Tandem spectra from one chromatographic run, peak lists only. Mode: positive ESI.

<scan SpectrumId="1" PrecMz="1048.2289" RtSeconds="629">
<Mz>81.031 87.043 117.092 145.084 233.172 487.328 563.370 621.419 679.457 680.468 707.452 737.499 738.508 853.578 911.627 1018.700 1023.702 1024.206 1024.705 1044.238 1044.738 1044.825 1045.235 1045.567 1045.750 1046.247 1046.704 1048.229</Mz>
<intensity>2 4 2 1 1 1 2 3 2 1 1 3 3 2 2 2 3 3 2 7 8 2 19 1 16 10 57 100</intensity>
</scan>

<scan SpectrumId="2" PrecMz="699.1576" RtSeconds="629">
<Mz>81.032 87.043 99.082 115.076 117.091 215.143 247.832 287.185 313.197 331.212 389.253 409.270 438.288 447.293 467.808 496.323 559.519 560.522 563.371 583.389 621.415 679.463 695.477 695.987 696.134 696.473 696.651 696.810</Mz>
<intensity>74 81 41 50 100 38 59 42 51 44 53 90 60 76 50 55 61 84 37 37 42 60 37 39 73 95 59 45</intensity>
</scan>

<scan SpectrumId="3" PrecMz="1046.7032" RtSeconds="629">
<Mz>87.044 99.080 117.090 157.129 175.133 389.250 429.281 447.287 476.333 559.483 563.377 621.421 737.499 738.510 795.537 853.591 911.631 1023.697 1024.140 1024.212 1024.697 1042.760 1043.258 1043.774 1044.217 1044.726 1045.150 1046.706</Mz>
<intensity>12 5 3 3 7 4 3 4 3 3 6 5 6 4 6 8 5 4 4 4 4 3 4 5 16 22 3 100</intensity>
</scan>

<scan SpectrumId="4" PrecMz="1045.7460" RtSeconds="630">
<Mz>81.030 87.042 117.089 157.122 203.130 505.337 563.370 564.379 621.408 679.459 680.468 737.499 795.563 796.546 853.582 854.590 911.620 913.615 969.663 1023.686 1024.223 1024.699 1042.231 1042.746 1043.285 1043.767 1044.227 1045.759</Mz>
<intensity>30 30 23 17 19 23 27 16 15 18 18 30 20 16 23 12 18 14 22 29 26 14 22 18 29 14 60 100</intensity>
</scan>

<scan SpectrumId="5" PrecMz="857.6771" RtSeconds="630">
<Mz>99.081 117.092 215.140 247.830 257.160 283.271 284.261 525.356 554.378 583.906 612.413 699.993 718.639 728.499 802.882 803.224 803.549 803.881 853.596 853.636 853.703 854.624 854.695 855.575 855.632 855.702 855.726 857.669</Mz>
<intensity>4 6 3 5 4 5 5 4 3 7 5 4 5 4 7 9 6 5 7 8 6 6 6 4 6 6 6 100</intensity>
</scan>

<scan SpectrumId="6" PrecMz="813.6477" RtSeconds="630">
<Mz>87.049 185.128 283.263 284.263 285.271 287.195 527.336 534.276 562.974 683.113 745.603 746.612 766.473 782.641 791.537 793.049 809.598 809.664 810.548 810.668 810.714 810.890 811.567 811.614 811.667 811.744 812.074 813.645</Mz>
<intensity>3 3 4 5 3 5 3 3 3 3 4 3 3 3 3 3 5 5 3 4 4 3 10 9 6 5 5 100</intensity>
</scan>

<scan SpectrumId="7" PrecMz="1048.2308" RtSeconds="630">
<Mz>81.029 87.044 99.080 117.091 159.138 273.180 447.290 448.297 621.416 679.456 680.469 737.503 795.539 796.552 853.583 854.590 911.615 1023.699 1024.199 1024.698 1028.710 1044.220 1044.730 1045.251 1045.755 1046.251 1046.706 1048.229</Mz>
<intensity>1 3 1 1 1 1 2 1 2 2 1 2 2 1 1 1 1 1 1 1 1 5 9 15 16 13 35 100</intensity>
</scan>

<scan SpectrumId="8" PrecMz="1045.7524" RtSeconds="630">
<Mz>79.055 87.044 157.120 186.128 200.126 233.176 369.260 389.261 447.297 505.331 563.377 679.464 707.459 737.500 738.496 795.544 853.589 854.583 911.627 912.616 1023.702 1024.213 1024.708 1042.771 1043.291 1043.791 1044.233 1045.758</Mz>
<intensity>8 33 12 9 8 12 10 8 19 14 15 11 14 14 10 19 13 9 8 10 12 22 16 10 13 11 51 100</intensity>
</scan>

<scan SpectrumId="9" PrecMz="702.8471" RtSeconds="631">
<Mz>87.044 99.080 115.075 117.092 175.132 186.125 233.176 244.169 247.826 305.868 313.199 365.135 380.247 389.255 409.767 417.258 438.289 438.790 447.292 467.309 496.332 505.332 563.373 621.417 679.461 680.465 699.473 699.972</Mz>
<intensity>57 63 48 83 44 87 49 43 54 50 38 64 48 60 47 38 96 40 89 93 58 56 66 52 100 54 49 40</intensity>
</scan>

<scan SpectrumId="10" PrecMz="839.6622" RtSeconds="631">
<Mz>101.073 108.087 117.089 157.123 309.279 311.868 341.288 350.117 493.317 545.389 560.510 657.212 706.819 756.985 758.019 783.176 791.343 821.882 827.937 835.591 835.719 835.948 836.556 836.652 836.892 837.595 837.664 839.656</Mz>
<intensity>5 4 4 4 10 4 4 5 3 3 4 3 5 5 4 5 3 9 4 6 4 3 9 8 6 9 15 100</intensity>
</scan>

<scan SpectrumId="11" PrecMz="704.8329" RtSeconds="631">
<Mz>81.031 87.044 99.081 117.090 157.121 175.133 186.127 215.145 233.174 248.167 267.180 306.208 325.219 331.207 365.135 389.255 409.266 438.288 447.292 467.309 496.328 505.332 563.379 621.425 679.460 698.820 699.157 704.838</Mz>
<intensity>19 39 36 61 19 28 31 18 21 17 22 26 36 23 54 18 22 27 25 34 30 29 18 34 40 18 20 100</intensity>
</scan>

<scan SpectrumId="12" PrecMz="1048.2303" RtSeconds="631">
<Mz>81.033 87.043 175.133 186.128 389.245 505.329 563.377 621.417 679.460 680.469 737.499 795.538 796.547 853.577 854.587 911.622 969.674 1017.689 1024.194 1027.706 1044.220 1044.727 1045.248 1045.753 1046.253 1046.599 1046.707 1048.231</Mz>
<intensity>2 2 2 1 2 2 2 3 3 1 3 3 2 2 1 2 2 1 1 1 4 4 11 16 5 1 19 100</intensity>
</scan>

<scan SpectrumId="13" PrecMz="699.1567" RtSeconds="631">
<Mz>81.031 99.081 117.091 175.134 186.126 215.149 233.175 244.166 247.831 267.181 273.187 302.207 302.715 380.254 389.253 409.269 417.262 438.287 447.295 467.826 505.336 554.375 559.513 563.372 621.423 679.459 696.485 696.646</Mz>
<intensity>44 70 79 93 54 58 56 44 38 100 45 36 34 35 42 38 54 61 72 33 69 45 36 35 47 84 48 34</intensity>
</scan>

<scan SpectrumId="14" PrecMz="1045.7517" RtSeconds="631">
<Mz>87.043 99.084 117.092 157.121 447.289 505.337 563.376 621.415 679.454 680.465 737.493 738.494 793.513 795.543 796.550 853.597 854.591 911.627 969.654 1023.703 1024.204 1024.737 1027.693 1028.730 1042.765 1043.278 1044.233 1045.760</Mz>
<intensity>24 9 11 11 10 10 19 18 16 9 21 11 7 17 9 15 10 19 13 12 9 9 11 9 12 8 37 100</intensity>
</scan>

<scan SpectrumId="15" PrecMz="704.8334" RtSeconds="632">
<Mz>81.031 87.044 99.080 117.091 157.124 175.134 186.122 215.146 233.176 244.165 247.830 267.179 273.187 305.873 325.220 331.220 365.138 380.248 409.267 438.793 447.295 467.306 505.333 563.378 621.414 679.460 699.160 704.835</Mz>
<intensity>16 16 32 38 24 26 30 26 28 18 18 25 24 21 19 23 43 15 15 19 17 17 29 21 28 28 23 100</intensity>
</scan>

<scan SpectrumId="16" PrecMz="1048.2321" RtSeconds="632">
<Mz>87.044 99.081 117.091 233.175 447.297 505.342 563.378 621.418 679.459 737.504 795.542 796.557 853.590 854.581 911.640 912.647 969.672 1024.212 1024.699 1027.718 1044.236 1044.732 1045.249 1045.680 1045.754 1046.252 1046.714 1048.231</Mz>
<intensity>1 1 1 2 1 2 1 1 2 4 2 1 2 1 1 1 1 2 1 1 2 4 11 2 9 8 15 100</intensity>
</scan>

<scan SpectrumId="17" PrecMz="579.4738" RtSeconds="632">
<Mz>81.067 101.092 160.952 205.020 231.083 231.982 240.273 251.163 280.297 282.270 295.204 296.203 301.217 314.298 379.188 386.961 398.274 438.291 445.223 535.409 548.528 561.551 561.989 573.760 576.415 576.544 577.401 579.472</Mz>
<intensity>3 3 3 3 2 2 3 3 2 3 55 6 3 3 3 3 2 3 2 2 2 3 2 2 8 5 4 100</intensity>
</scan>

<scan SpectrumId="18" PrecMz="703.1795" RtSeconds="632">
<Mz>87.044 99.080 117.090 157.123 175.132 186.122 244.165 247.830 267.180 305.871 325.221 351.226 365.135 380.248 389.257 409.261 438.289 438.791 447.303 467.308 496.331 525.345 563.378 621.420 679.465 680.462 698.815 699.462</Mz>
<intensity>45 100 55 46 67 47 41 57 79 84 80 45 72 63 76 47 55 42 51 80 48 43 80 65 67 47 45 59</intensity>
</scan>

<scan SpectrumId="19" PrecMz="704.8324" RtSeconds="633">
<Mz>87.044 99.081 101.096 117.091 157.122 175.130 186.123 215.145 233.176 244.164 267.176 302.206 305.871 325.216 365.134 380.248 389.254 438.290 447.290 467.311 496.327 505.337 554.370 563.376 621.423 679.460 699.162 704.832</Mz>
<intensity>19 22 19 40 29 30 29 28 22 19 36 21 31 27 36 21 30 31 35 28 22 25 21 21 33 35 20 100</intensity>
</scan>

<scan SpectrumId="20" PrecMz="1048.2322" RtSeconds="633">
<Mz>87.045 99.079 117.092 157.102 447.296 505.332 563.372 564.380 621.422 622.418 679.455 737.502 795.539 796.540 853.585 854.590 911.630 912.631 969.673 1024.223 1044.220 1044.733 1045.249 1045.760 1045.868 1046.258 1046.711 1048.233</Mz>
<intensity>1 1 2 1 1 2 1 1 2 1 2 2 3 1 3 1 1 1 1 1 2 3 8 9 1 5 12 100</intensity>
</scan>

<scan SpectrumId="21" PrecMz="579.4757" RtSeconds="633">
<Mz>82.941 186.989 222.189 252.274 257.264 282.282 295.208 296.211 297.089 337.104 337.167 367.200 393.191 467.042 469.275 518.671 531.381 559.364 560.531 571.435 573.362 576.492 576.993 577.325 577.393 577.527 577.862 579.474</Mz>
<intensity>4 3 4 5 4 3 34 6 4 6 4 5 4 3 3 5 3 5 3 3 3 3 5 6 4 8 5 100</intensity>
</scan>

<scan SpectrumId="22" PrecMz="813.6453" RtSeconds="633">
<Mz>81.035 87.043 99.115 283.265 284.275 285.273 295.205 510.834 529.346 627.409 706.818 762.545 791.531 809.425 809.496 809.571 809.694 810.557 810.636 810.908 811.411 811.559 811.598 811.675 811.779 811.882 812.053 813.642</Mz>
<intensity>2 2 2 8 2 3 2 2 2 2 4 2 2 2 2 5 3 2 3 2 2 3 3 3 2 2 5 100</intensity>
</scan>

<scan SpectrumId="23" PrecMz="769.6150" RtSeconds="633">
<Mz>101.068 177.998 229.156 283.275 284.262 330.219 339.189 438.787 442.290 483.309 487.321 489.554 619.429 635.456 706.822 711.826 743.594 752.684 765.644 766.539 766.612 766.891 767.381 767.484 767.620 767.845 767.986 769.614</Mz>
<intensity>3 2 2 5 3 2 3 2 2 3 3 2 2 2 4 3 2 2 3 2 3 2 4 4 8 2 2 100</intensity>
</scan>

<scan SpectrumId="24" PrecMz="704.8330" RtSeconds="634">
<Mz>87.043 99.080 101.096 117.090 157.122 175.133 186.126 215.144 233.173 247.830 267.180 305.870 325.219 363.912 365.136 389.252 438.288 447.294 467.307 496.329 505.335 525.353 554.371 563.383 621.424 679.460 699.161 704.832</Mz>
<intensity>23 23 19 47 20 24 29 21 23 23 27 34 31 18 38 18 21 30 21 23 30 20 19 26 25 46 20 100</intensity>
</scan>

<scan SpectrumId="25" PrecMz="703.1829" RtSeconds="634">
<Mz>87.044 99.081 117.090 175.133 186.124 244.164 247.828 305.873 325.219 365.134 389.250 409.269 409.767 438.287 438.793 447.290 467.312 496.325 496.832 505.332 525.351 525.852 563.375 583.393 621.420 679.459 680.468 699.162</Mz>
<intensity>38 39 73 53 40 45 47 67 42 49 85 55 43 100 35 69 79 61 50 54 40 44 42 35 85 86 36 38</intensity>
</scan>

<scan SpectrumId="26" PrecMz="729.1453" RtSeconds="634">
<Mz>87.043 267.181 386.214 685.436 686.433 688.447 705.459 705.943 706.149 706.416 706.485 706.820 707.091 707.153 725.165 725.497 725.587 725.675 725.821 725.999 726.154 726.383 726.459 726.499 726.589 727.471 727.565 727.607</Mz>
<intensity>7 5 5 67 38 6 5 5 73 14 100 62 7 38 12 21 81 7 15 9 21 6 8 14 93 50 16 14</intensity>
</scan>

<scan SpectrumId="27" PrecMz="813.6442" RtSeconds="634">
<Mz>101.067 107.967 229.145 262.253 281.273 283.257 284.260 389.234 441.296 508.341 510.330 545.385 621.458 747.561 747.605 749.591 797.207 809.632 809.681 810.567 810.664 810.917 811.254 811.611 811.699 812.068 812.140 813.642</Mz>
<intensity>2 2 2 2 2 3 2 2 2 2 2 2 1 2 2 2 2 3 3 2 1 2 2 8 5 2 3 100</intensity>
</scan>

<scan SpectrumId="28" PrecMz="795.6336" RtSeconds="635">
<Mz>99.078 101.096 117.090 157.122 175.133 325.220 389.251 409.272 438.287 438.792 445.274 447.294 467.317 467.811 481.325 496.323 496.836 525.349 603.406 679.451 737.494 747.482 792.038 792.526 793.039 793.484 793.617 795.631</Mz>
<intensity>7 5 6 6 9 6 7 7 5 9 5 6 9 5 6 9 6 11 5 6 9 7 5 8 5 36 12 100</intensity>
</scan>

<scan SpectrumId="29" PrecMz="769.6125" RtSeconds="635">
<Mz>101.071 137.070 151.152 156.093 167.064 217.116 283.264 310.198 429.229 447.327 482.335 483.354 486.339 498.364 561.332 632.039 639.946 706.147 706.274 748.016 765.598 766.601 766.648 766.873 767.004 767.601 768.021 769.615</Mz>
<intensity>4 2 3 2 2 3 6 2 3 2 2 2 2 3 2 2 2 3 2 2 5 9 6 2 3 7 4 100</intensity>
</scan>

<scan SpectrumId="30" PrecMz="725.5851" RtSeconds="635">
<Mz>87.043 227.785 272.182 316.197 337.110 545.350 552.330 588.543 685.421 686.430 706.155 706.487 706.549 706.815 707.160 707.484 721.557 722.520 722.639 723.157 723.552 723.589 723.833 725.590</Mz>
<intensity>4 4 5 3 5 3 6 5 19 17 44 25 5 28 13 3 4 5 4 4 6 6 3 100</intensity>
</scan>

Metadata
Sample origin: Homo sapiens
Acquired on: maXis
Preparation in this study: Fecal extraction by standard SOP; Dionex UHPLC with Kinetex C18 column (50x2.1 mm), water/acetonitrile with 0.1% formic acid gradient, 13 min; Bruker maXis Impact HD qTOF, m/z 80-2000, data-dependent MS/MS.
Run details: material: feces
Study: Danone fermentation study
Repository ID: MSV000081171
